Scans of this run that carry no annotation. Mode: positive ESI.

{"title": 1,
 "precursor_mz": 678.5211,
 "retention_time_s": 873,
 "msms": [[184.071, 100], [247.201, 51], [268.006, 32], [300.840, 22], [305.831, 25], [313.050, 24], [495.266, 37], [661.454, 23], [661.467, 29], [662.463, 44]]}

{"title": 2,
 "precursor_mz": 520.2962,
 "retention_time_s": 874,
 "msms": [[140.066, 35], [140.081, 36], [184.072, 51], [235.113, 41], [331.814, 34], [337.277, 35], [404.783, 37], [433.072, 45], [433.238, 100], [455.767, 40]]}

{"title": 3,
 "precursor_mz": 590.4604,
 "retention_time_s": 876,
 "msms": [[177.116, 35], [247.207, 37], [291.235, 32], [301.141, 79], [315.161, 100], [315.220, 42], [316.155, 26], [447.254, 31], [573.398, 81], [574.409, 42]]}

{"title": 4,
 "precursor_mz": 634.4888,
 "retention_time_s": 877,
 "msms": [[121.061, 100], [147.073, 50], [154.123, 53], [189.165, 55], [205.964, 48], [243.020, 53], [335.256, 61], [372.761, 50], [426.016, 53], [617.425, 59]]}

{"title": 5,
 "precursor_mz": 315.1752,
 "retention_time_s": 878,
 "msms": [[105.071, 40], [115.963, 100], [137.134, 66], [235.878, 41], [242.902, 56], [251.908, 76], [262.909, 50], [268.268, 60], [269.919, 53], [299.220, 49]]}

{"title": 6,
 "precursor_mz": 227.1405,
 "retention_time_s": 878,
 "msms": [[114.957, 55], [115.963, 92], [116.951, 48], [116.972, 85], [133.973, 47], [148.965, 80], [150.956, 77], [161.972, 100], [179.981, 91], [181.976, 34]]}

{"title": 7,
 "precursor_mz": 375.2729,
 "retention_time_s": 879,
 "msms": [[115.086, 76], [147.040, 49], [175.135, 53], [208.120, 47], [263.107, 54], [327.051, 60], [328.243, 71], [333.827, 67], [351.839, 100], [367.833, 49]]}

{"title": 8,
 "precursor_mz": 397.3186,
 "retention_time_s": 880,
 "msms": [[115.963, 34], [133.974, 28], [140.070, 20], [140.984, 22], [189.007, 25], [195.077, 22], [333.826, 38], [351.836, 100], [352.836, 19], [352.879, 20]]}

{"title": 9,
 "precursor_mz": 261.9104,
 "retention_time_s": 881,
 "msms": [[171.116, 37], [209.901, 100], [218.867, 22], [228.898, 25], [230.895, 29], [233.898, 27], [237.891, 41], [238.874, 72], [249.896, 32], [256.888, 44]]}

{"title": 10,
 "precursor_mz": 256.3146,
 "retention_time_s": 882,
 "msms": [[133.977, 40], [141.128, 28], [215.981, 22], [228.903, 26], [233.899, 40], [234.896, 19], [246.901, 23], [251.913, 100], [251.931, 33], [253.906, 25]]}

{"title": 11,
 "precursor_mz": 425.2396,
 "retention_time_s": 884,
 "msms": [[114.041, 18], [175.034, 17], [177.118, 17], [239.153, 17], [256.973, 17], [365.196, 100], [366.185, 20], [366.211, 24], [402.848, 17], [409.316, 19]]}

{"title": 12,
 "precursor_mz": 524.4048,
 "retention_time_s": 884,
 "msms": [[104.109, 31], [125.000, 17], [184.074, 100], [399.790, 11], [399.803, 12], [495.836, 22], [506.366, 14], [522.591, 72], [522.627, 15], [522.655, 10]]}

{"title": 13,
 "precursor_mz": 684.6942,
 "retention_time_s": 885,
 "msms": [[167.060, 24], [252.269, 26], [264.270, 42], [282.281, 100], [283.284, 37], [300.282, 26], [300.297, 52], [349.353, 27], [666.408, 20], [666.646, 65]]}

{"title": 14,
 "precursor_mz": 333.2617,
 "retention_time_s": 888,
 "msms": [[151.101, 82], [208.025, 59], [234.906, 46], [246.212, 45], [282.929, 52], [286.885, 48], [288.879, 100], [298.870, 49], [315.112, 48], [331.208, 44]]}

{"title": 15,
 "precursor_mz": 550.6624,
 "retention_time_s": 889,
 "msms": [[184.073, 41], [208.917, 16], [298.345, 100], [414.303, 20], [424.320, 15], [473.389, 13], [486.755, 13], [535.351, 18], [548.425, 23], [550.667, 83]]}

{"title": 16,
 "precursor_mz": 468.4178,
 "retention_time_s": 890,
 "msms": [[89.059, 10], [90.061, 6], [133.086, 23], [177.113, 27], [188.109, 6], [204.096, 6], [215.130, 6], [283.177, 100], [452.404, 7], [466.295, 10]]}

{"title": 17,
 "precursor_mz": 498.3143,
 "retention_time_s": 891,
 "msms": [[260.056, 19], [283.185, 10], [313.274, 100], [313.316, 18], [314.271, 30], [316.805, 9], [326.287, 14], [393.241, 32], [442.796, 9], [478.820, 14]]}

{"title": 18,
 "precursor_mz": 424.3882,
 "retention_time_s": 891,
 "msms": [[89.057, 18], [133.083, 23], [177.113, 17], [177.123, 24], [195.122, 17], [239.147, 100], [239.170, 26], [353.170, 11], [394.300, 15], [407.335, 13]]}

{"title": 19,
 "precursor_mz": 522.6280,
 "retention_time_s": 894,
 "msms": [[184.072, 91], [190.903, 23], [270.316, 88], [270.330, 35], [271.318, 22], [298.346, 100], [299.353, 48], [399.791, 43], [495.841, 46], [496.833, 30]]}

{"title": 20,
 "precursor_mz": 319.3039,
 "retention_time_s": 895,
 "msms": [[89.059, 100], [115.063, 27], [117.090, 28], [133.110, 35], [138.076, 27], [151.161, 31], [153.138, 28], [155.065, 31], [172.978, 31], [263.908, 43]]}

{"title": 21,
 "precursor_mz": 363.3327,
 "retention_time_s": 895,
 "msms": [[89.063, 27], [108.074, 10], [133.090, 14], [153.073, 11], [154.077, 8], [195.120, 25], [195.142, 9], [251.049, 100], [252.052, 39], [361.368, 19]]}

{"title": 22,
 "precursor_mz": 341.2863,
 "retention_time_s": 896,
 "msms": [[83.086, 46], [172.127, 52], [215.173, 51], [215.892, 62], [229.105, 59], [240.053, 48], [301.136, 71], [320.905, 49], [339.274, 95], [339.289, 100]]}

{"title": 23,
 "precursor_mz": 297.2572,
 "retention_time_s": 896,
 "msms": [[89.060, 67], [98.100, 67], [147.077, 77], [153.008, 65], [174.125, 69], [233.893, 63], [251.908, 100], [257.896, 73], [283.268, 98], [297.261, 88]]}

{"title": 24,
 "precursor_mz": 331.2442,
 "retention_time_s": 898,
 "msms": [[94.063, 86], [109.102, 69], [167.076, 56], [243.116, 50], [254.918, 47], [259.889, 53], [266.975, 56], [298.140, 48], [314.821, 50], [329.244, 100]]}

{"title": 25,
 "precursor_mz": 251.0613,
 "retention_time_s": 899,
 "msms": [[81.034, 37], [81.057, 32], [95.047, 50], [95.089, 29], [147.075, 31], [153.070, 29], [177.052, 34], [193.095, 44], [233.039, 42], [241.988, 100]]}

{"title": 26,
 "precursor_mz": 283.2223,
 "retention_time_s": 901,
 "msms": [[128.065, 7], [155.096, 7], [171.079, 41], [213.128, 100], [214.131, 12], [227.143, 10], [233.901, 7], [251.912, 11], [256.880, 10], [256.885, 7]]}

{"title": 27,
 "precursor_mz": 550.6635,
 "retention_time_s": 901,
 "msms": [[151.092, 5], [178.115, 5], [193.009, 7], [296.187, 5], [296.330, 10], [298.349, 100], [299.349, 23], [399.091, 5], [413.231, 5], [548.515, 6]]}

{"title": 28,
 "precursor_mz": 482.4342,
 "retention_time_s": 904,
 "msms": [[133.087, 20], [134.088, 14], [177.109, 35], [183.218, 9], [202.111, 16], [225.044, 36], [283.174, 100], [284.176, 16], [465.384, 86], [466.384, 29]]}

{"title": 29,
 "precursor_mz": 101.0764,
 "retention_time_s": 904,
 "msms": [[72.970, 29], [92.658, 17], [97.020, 100]]}

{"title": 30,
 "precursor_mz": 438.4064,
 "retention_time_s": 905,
 "msms": [[89.060, 27], [133.085, 12], [134.090, 5], [151.098, 11], [239.148, 100], [240.151, 10], [240.171, 6], [421.353, 16], [421.371, 9], [422.362, 10]]}

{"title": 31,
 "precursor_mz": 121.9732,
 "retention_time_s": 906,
 "msms": [[93.040, 83], [95.067, 100], [95.129, 34], [100.945, 65]]}

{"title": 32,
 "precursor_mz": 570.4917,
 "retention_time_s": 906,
 "msms": [[89.061, 11], [133.088, 18], [177.111, 16], [371.230, 100], [371.262, 9], [372.223, 12], [372.237, 15], [553.427, 26], [554.521, 15], [570.494, 12]]}

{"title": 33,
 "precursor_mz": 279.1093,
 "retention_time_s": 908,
 "msms": [[121.029, 6], [128.061, 9], [149.023, 100], [150.026, 9], [154.077, 4], [201.046, 6], [203.080, 6], [219.059, 37], [220.066, 5], [223.088, 4]]}

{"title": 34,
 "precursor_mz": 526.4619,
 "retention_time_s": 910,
 "msms": [[89.062, 9], [133.088, 11], [177.113, 10], [283.171, 5], [327.203, 100], [328.205, 17], [329.212, 5], [509.403, 17], [523.603, 18], [524.598, 6]]}

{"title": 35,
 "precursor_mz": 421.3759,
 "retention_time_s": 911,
 "msms": [[109.091, 26], [127.111, 81], [133.087, 39], [149.027, 100], [167.035, 43], [239.143, 32], [255.229, 43], [372.218, 28], [419.225, 28], [419.268, 57]]}

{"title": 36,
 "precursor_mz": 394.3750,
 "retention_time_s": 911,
 "msms": [[89.060, 18], [107.071, 2], [133.086, 21], [151.097, 5], [177.111, 9], [195.123, 100], [195.155, 4], [196.127, 10], [375.307, 3], [377.330, 4]]}

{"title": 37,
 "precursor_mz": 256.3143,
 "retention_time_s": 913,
 "msms": [[89.059, 28], [108.053, 35], [139.063, 28], [142.074, 29], [144.173, 100], [154.076, 30], [159.125, 28], [240.094, 49], [251.910, 34], [254.097, 32]]}

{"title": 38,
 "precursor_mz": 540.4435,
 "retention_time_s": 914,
 "msms": [[177.117, 29], [205.109, 73], [213.225, 22], [257.245, 45], [301.275, 28], [327.202, 100], [328.209, 39], [495.364, 28], [495.393, 70], [495.454, 27]]}

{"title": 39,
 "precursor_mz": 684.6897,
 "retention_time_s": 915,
 "msms": [[239.096, 46], [264.270, 100], [282.279, 75], [282.298, 46], [300.291, 63], [359.027, 65], [429.093, 42], [430.086, 59], [430.096, 41], [666.640, 74]]}

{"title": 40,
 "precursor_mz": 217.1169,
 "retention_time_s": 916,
 "msms": [[93.974, 42], [113.057, 100], [119.074, 97], [119.086, 68], [128.037, 74], [132.087, 47], [159.085, 63], [171.949, 68], [174.154, 74], [177.980, 76]]}

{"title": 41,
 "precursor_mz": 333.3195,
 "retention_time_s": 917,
 "msms": [[89.061, 100], [90.944, 52], [107.104, 46], [145.097, 49], [171.141, 51], [233.910, 52], [263.236, 51], [298.918, 48], [317.039, 56], [331.282, 52]]}

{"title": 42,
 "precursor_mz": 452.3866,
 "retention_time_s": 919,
 "msms": [[89.060, 25], [163.135, 19], [177.113, 36], [239.148, 100], [240.152, 21], [255.159, 16], [257.243, 19], [353.174, 15], [383.236, 16], [407.343, 41]]}

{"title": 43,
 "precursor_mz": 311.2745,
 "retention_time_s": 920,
 "msms": [[91.055, 82], [99.083, 74], [116.077, 44], [123.083, 41], [146.070, 44], [149.021, 46], [149.134, 77], [203.184, 62], [247.171, 74], [279.233, 100]]}

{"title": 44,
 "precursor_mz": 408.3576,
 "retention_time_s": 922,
 "msms": [[195.123, 100], [196.127, 18], [205.911, 18], [207.121, 21], [221.885, 21], [236.182, 19], [257.262, 18], [269.050, 21], [281.183, 18], [294.259, 18]]}

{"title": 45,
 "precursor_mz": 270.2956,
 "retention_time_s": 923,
 "msms": [[86.939, 6], [142.979, 7], [158.153, 100], [158.174, 15], [159.148, 12], [159.158, 15], [195.172, 6], [202.956, 7], [206.100, 7], [225.130, 7]]}

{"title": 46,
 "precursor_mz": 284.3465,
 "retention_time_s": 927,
 "msms": [[102.063, 57], [125.118, 55], [147.082, 72], [164.146, 52], [169.100, 100], [183.117, 57], [231.909, 58], [238.879, 52], [239.082, 57], [249.929, 74]]}

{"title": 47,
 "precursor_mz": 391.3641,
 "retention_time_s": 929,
 "msms": [[119.048, 8], [133.083, 18], [149.025, 100], [150.027, 10], [165.065, 11], [167.032, 16], [183.208, 12], [193.143, 8], [195.124, 28], [389.336, 10]]}

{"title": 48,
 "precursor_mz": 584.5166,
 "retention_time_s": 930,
 "msms": [[89.061, 11], [133.087, 15], [177.111, 15], [284.187, 14], [371.229, 100], [372.234, 11], [373.243, 5], [441.325, 6], [564.495, 6], [584.524, 5]]}

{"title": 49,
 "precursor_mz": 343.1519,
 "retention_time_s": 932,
 "msms": [[117.070, 21], [147.099, 17], [236.088, 17], [260.269, 21], [275.933, 18], [299.272, 17], [301.079, 30], [301.124, 17], [327.055, 29], [341.268, 100]]}

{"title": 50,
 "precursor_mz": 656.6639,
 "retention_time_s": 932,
 "msms": [[264.267, 17], [264.281, 20], [265.253, 28], [265.272, 23], [282.285, 100], [283.283, 20], [300.297, 26], [638.602, 60], [638.623, 56], [641.481, 17]]}

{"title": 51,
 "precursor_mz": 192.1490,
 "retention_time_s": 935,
 "msms": [[103.050, 16], [105.070, 100], [107.048, 23], [108.908, 15], [118.044, 15], [133.064, 95], [134.069, 17], [135.043, 49], [165.018, 14], [190.163, 14]]}

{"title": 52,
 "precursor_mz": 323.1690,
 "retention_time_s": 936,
 "msms": [[91.053, 27], [109.029, 30], [172.932, 37], [193.013, 100], [217.199, 26], [227.176, 26], [233.903, 26], [259.087, 28], [279.082, 34], [279.111, 59]]}

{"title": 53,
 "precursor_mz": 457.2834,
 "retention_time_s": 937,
 "msms": [[107.056, 33], [155.019, 29], [315.180, 66], [345.123, 68], [346.143, 46], [423.133, 100], [425.131, 48], [441.148, 31], [441.321, 29], [455.315, 33]]}

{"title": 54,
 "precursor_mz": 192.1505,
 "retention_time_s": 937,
 "msms": [[79.053, 15], [90.048, 11], [105.069, 52], [106.075, 25], [107.049, 27], [108.902, 13], [133.065, 77], [134.068, 31], [135.044, 100], [165.020, 9]]}

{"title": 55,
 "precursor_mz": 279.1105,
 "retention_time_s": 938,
 "msms": [[95.003, 11], [121.031, 13], [141.072, 9], [149.024, 100], [150.024, 10], [171.039, 21], [183.030, 10], [183.039, 13], [201.045, 16], [219.057, 56]]}

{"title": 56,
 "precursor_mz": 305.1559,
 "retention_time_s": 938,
 "msms": [[89.060, 17], [109.027, 20], [111.122, 11], [113.059, 100], [149.022, 43], [168.985, 12], [193.012, 35], [233.131, 12], [305.153, 31], [305.158, 18]]}

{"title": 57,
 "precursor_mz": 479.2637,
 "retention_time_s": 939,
 "msms": [[87.045, 100], [129.080, 39], [250.171, 54], [281.156, 73], [281.181, 72], [306.282, 86], [341.069, 69], [417.340, 49], [465.385, 93], [477.314, 57]]}

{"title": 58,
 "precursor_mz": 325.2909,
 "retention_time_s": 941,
 "msms": [[123.122, 48], [173.056, 44], [177.105, 44], [183.069, 40], [193.008, 40], [251.908, 42], [279.096, 100], [283.267, 52], [291.203, 45], [323.240, 60]]}

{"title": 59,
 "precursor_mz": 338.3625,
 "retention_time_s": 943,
 "msms": [[79.053, 93], [135.122, 100], [149.145, 53], [153.121, 59], [156.140, 71], [191.185, 59], [293.113, 56], [303.316, 71], [321.314, 91], [338.366, 76]]}

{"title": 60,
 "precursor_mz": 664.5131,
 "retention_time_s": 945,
 "msms": [[87.044, 47], [88.048, 36], [115.078, 34], [117.096, 34], [203.125, 69], [233.176, 81], [284.706, 100], [377.274, 50], [395.273, 41], [493.327, 86]]}

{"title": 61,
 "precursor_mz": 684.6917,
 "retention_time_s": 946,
 "msms": [[225.045, 45], [239.096, 87], [269.173, 49], [282.280, 57], [299.058, 41], [337.278, 55], [355.076, 38], [359.030, 100], [429.092, 55], [666.640, 53]]}

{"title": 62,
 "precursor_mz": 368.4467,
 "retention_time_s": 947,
 "msms": [[88.076, 56], [117.093, 52], [144.098, 47], [185.059, 55], [191.168, 60], [200.003, 47], [248.194, 71], [302.986, 50], [341.123, 100], [345.901, 53]]}

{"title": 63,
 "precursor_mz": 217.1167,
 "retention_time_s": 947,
 "msms": [[87.937, 33], [111.080, 88], [123.124, 36], [131.975, 67], [135.109, 88], [159.100, 82], [161.095, 91], [187.023, 21], [202.111, 100]]}

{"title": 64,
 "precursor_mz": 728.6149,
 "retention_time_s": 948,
 "msms": [[272.259, 14], [276.268, 100], [276.292, 14], [277.274, 20], [530.493, 13], [548.504, 43], [549.509, 21], [710.558, 60], [711.554, 32], [712.568, 8]]}

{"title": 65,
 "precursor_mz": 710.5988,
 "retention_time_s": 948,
 "msms": [[132.008, 27], [175.135, 63], [234.178, 42], [276.270, 100], [314.235, 28], [341.163, 28], [418.776, 28], [474.369, 28], [493.819, 28], [708.439, 47]]}

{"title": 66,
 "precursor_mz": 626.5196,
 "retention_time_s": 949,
 "msms": [[184.894, 6], [282.272, 16], [283.264, 100], [283.301, 12], [284.271, 13], [297.121, 9], [300.062, 8], [357.062, 6], [415.815, 6], [609.458, 17]]}

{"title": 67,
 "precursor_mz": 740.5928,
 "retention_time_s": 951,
 "msms": [[133.084, 4], [133.088, 4], [309.281, 100], [310.282, 28], [310.308, 4], [599.499, 5], [600.506, 8], [723.525, 6], [723.538, 5], [723.549, 5]]}

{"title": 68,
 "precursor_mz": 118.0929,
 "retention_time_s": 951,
 "msms": [[86.095, 100], [103.887, 7], [107.018, 18], [118.093, 29]]}

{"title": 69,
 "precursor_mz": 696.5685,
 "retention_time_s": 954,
 "msms": [[109.100, 4], [121.101, 5], [309.280, 100], [309.310, 8], [310.280, 22], [310.297, 16], [353.307, 4], [537.499, 4], [679.501, 8], [680.512, 5]]}

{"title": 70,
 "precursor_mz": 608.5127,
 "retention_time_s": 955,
 "msms": [[239.097, 8], [285.007, 7], [299.062, 8], [309.278, 100], [309.303, 9], [309.316, 5], [310.281, 25], [355.072, 19], [591.456, 12], [592.451, 4]]}

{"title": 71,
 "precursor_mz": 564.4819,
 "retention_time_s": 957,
 "msms": [[133.097, 6], [153.062, 8], [184.072, 8], [193.014, 7], [209.105, 7], [283.175, 7], [309.281, 100], [310.284, 45], [507.402, 11], [547.425, 8]]}

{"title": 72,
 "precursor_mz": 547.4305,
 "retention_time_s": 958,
 "msms": [[193.012, 100], [193.036, 5], [194.015, 16], [211.023, 19], [298.348, 10], [305.141, 57], [323.147, 29], [324.151, 9], [346.165, 7], [365.192, 7]]}

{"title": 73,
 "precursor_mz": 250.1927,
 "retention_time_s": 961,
 "msms": [[91.052, 23], [95.085, 30], [119.965, 23], [161.097, 100], [177.024, 23], [196.970, 55], [204.170, 27], [214.159, 29], [241.985, 71], [248.240, 51]]}

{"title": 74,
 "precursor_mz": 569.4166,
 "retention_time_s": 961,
 "msms": [[140.065, 57], [159.972, 38], [284.262, 39], [300.776, 38], [327.058, 34], [357.152, 49], [371.228, 100], [387.068, 35], [553.427, 39], [566.650, 60]]}

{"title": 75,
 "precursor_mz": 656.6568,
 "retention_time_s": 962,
 "msms": [[264.271, 80], [265.250, 38], [265.273, 27], [270.276, 19], [282.281, 82], [283.286, 26], [284.292, 18], [300.287, 29], [638.609, 100], [639.607, 34]]}

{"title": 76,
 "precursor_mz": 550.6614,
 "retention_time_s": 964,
 "msms": [[193.013, 86], [194.021, 27], [194.025, 38], [211.026, 47], [297.282, 61], [298.351, 82], [299.351, 46], [305.143, 73], [306.143, 100], [324.162, 27]]}

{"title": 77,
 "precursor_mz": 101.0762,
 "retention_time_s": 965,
 "msms": [[73.039, 100], [88.502, 65]]}

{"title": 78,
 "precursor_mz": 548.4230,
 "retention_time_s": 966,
 "msms": [[87.043, 20], [193.013, 89], [194.015, 14], [211.025, 17], [234.039, 12], [298.343, 13], [305.138, 100], [306.139, 26], [307.147, 14], [323.149, 39]]}

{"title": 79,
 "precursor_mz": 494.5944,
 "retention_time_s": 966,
 "msms": [[133.087, 19], [242.276, 19], [242.291, 16], [270.318, 100], [270.335, 22], [271.320, 25], [283.175, 33], [321.820, 39], [339.287, 18], [479.350, 18]]}

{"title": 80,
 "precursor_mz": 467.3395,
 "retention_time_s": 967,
 "msms": [[95.050, 25], [117.092, 26], [163.116, 26], [179.108, 48], [206.907, 26], [283.172, 100], [385.310, 38], [397.196, 29], [451.378, 25], [451.401, 29]]}

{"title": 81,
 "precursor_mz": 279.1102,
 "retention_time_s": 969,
 "msms": [[133.021, 11], [149.023, 100], [171.040, 11], [173.054, 10], [173.064, 13], [183.038, 12], [201.046, 14], [202.049, 10], [219.056, 58], [220.058, 25]]}

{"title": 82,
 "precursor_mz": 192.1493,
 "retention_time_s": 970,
 "msms": [[89.040, 17], [90.051, 11], [105.066, 53], [105.073, 59], [107.049, 53], [108.905, 27], [108.909, 24], [133.065, 98], [135.045, 100], [135.059, 15]]}

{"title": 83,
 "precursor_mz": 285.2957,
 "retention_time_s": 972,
 "msms": [[85.102, 80], [113.059, 64], [150.983, 64], [159.081, 70], [202.838, 80], [208.876, 100], [209.890, 66], [228.894, 64], [229.142, 70], [279.922, 66]]}

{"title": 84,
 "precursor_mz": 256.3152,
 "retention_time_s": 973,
 "msms": [[119.089, 20], [134.091, 30], [144.174, 100], [149.018, 20], [149.985, 20], [209.159, 20], [221.071, 23], [227.181, 20], [239.150, 21], [254.156, 20]]}

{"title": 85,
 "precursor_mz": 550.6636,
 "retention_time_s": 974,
 "msms": [[272.249, 27], [276.270, 41], [295.295, 24], [296.331, 23], [297.278, 36], [298.346, 95], [305.142, 24], [343.134, 29], [548.510, 45], [550.669, 100]]}

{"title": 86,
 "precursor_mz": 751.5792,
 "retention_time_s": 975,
 "msms": [[87.035, 62], [87.042, 83], [108.086, 38], [115.075, 100], [117.093, 47], [175.133, 78], [308.241, 72], [313.728, 59], [588.500, 40], [744.180, 40]]}

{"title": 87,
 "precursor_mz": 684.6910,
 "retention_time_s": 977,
 "msms": [[239.095, 56], [282.282, 76], [299.064, 50], [310.313, 53], [355.066, 51], [359.027, 76], [429.090, 100], [430.075, 48], [430.089, 67], [666.641, 54]]}

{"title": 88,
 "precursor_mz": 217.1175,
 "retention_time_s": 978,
 "msms": [[81.056, 100], [119.089, 87], [134.079, 52], [158.963, 81], [160.109, 74], [161.064, 87], [163.987, 87], [198.126, 87], [215.126, 77], [215.195, 90]]}

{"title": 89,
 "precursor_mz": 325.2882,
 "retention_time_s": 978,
 "msms": [[140.067, 74], [155.080, 87], [156.043, 72], [156.092, 64], [179.083, 60], [219.062, 92], [245.182, 70], [255.950, 70], [279.094, 100], [292.076, 64]]}

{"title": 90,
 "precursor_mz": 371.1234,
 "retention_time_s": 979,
 "msms": [[129.056, 36], [161.095, 21], [227.128, 26], [227.147, 32], [228.140, 29], [268.984, 25], [270.981, 28], [285.005, 34], [368.427, 100], [369.428, 68]]}

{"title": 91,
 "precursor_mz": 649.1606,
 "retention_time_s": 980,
 "msms": [[125.130, 30], [138.108, 30], [213.116, 26], [224.168, 30], [234.177, 30], [337.266, 37], [414.187, 28], [469.264, 29], [553.851, 30], [615.496, 100]]}

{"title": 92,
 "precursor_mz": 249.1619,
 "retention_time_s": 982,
 "msms": [[138.061, 28], [138.987, 29], [159.125, 27], [176.143, 25], [189.093, 25], [191.033, 34], [196.969, 100], [198.974, 26], [232.190, 26], [249.165, 46]]}

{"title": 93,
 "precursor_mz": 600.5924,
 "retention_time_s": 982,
 "msms": [[264.274, 60], [270.286, 35], [282.283, 56], [300.286, 43], [310.308, 24], [564.528, 24], [582.531, 48], [582.555, 100], [583.537, 32], [583.553, 33]]}

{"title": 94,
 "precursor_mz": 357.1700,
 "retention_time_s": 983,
 "msms": [[85.029, 67], [156.119, 63], [171.114, 80], [193.037, 71], [245.228, 71], [252.098, 65], [258.105, 63], [297.071, 65], [327.050, 100], [355.159, 75]]}

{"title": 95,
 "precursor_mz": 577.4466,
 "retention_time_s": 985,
 "msms": [[87.043, 100], [157.126, 58], [175.138, 65], [203.134, 69], [261.166, 47], [284.708, 60], [313.737, 47], [319.209, 42], [319.216, 40], [342.739, 44]]}

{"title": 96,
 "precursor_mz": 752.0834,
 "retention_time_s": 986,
 "msms": [[87.043, 92], [115.074, 31], [117.091, 100], [133.083, 25], [233.176, 55], [290.733, 25], [342.739, 27], [357.773, 41], [470.330, 34], [642.439, 32]]}

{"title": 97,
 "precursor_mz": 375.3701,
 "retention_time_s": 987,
 "msms": [[181.150, 55], [181.952, 53], [219.186, 55], [227.237, 93], [230.060, 53], [294.973, 62], [315.267, 62], [358.153, 55], [373.128, 78], [373.302, 100]]}

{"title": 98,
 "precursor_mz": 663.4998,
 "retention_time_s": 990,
 "msms": [[117.120, 33], [233.174, 48], [357.146, 40], [363.174, 29], [439.203, 84], [439.226, 35], [440.204, 30], [495.271, 100], [607.404, 42], [608.393, 35]]}

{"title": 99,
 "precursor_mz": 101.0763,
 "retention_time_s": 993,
 "msms": [[83.034, 25], [98.985, 100]]}

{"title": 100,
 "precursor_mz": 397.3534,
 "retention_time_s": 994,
 "msms": [[169.036, 17], [180.094, 18], [195.122, 40], [196.151, 17], [337.142, 19], [355.195, 18], [357.146, 100], [357.168, 27], [359.095, 17], [395.212, 17]]}
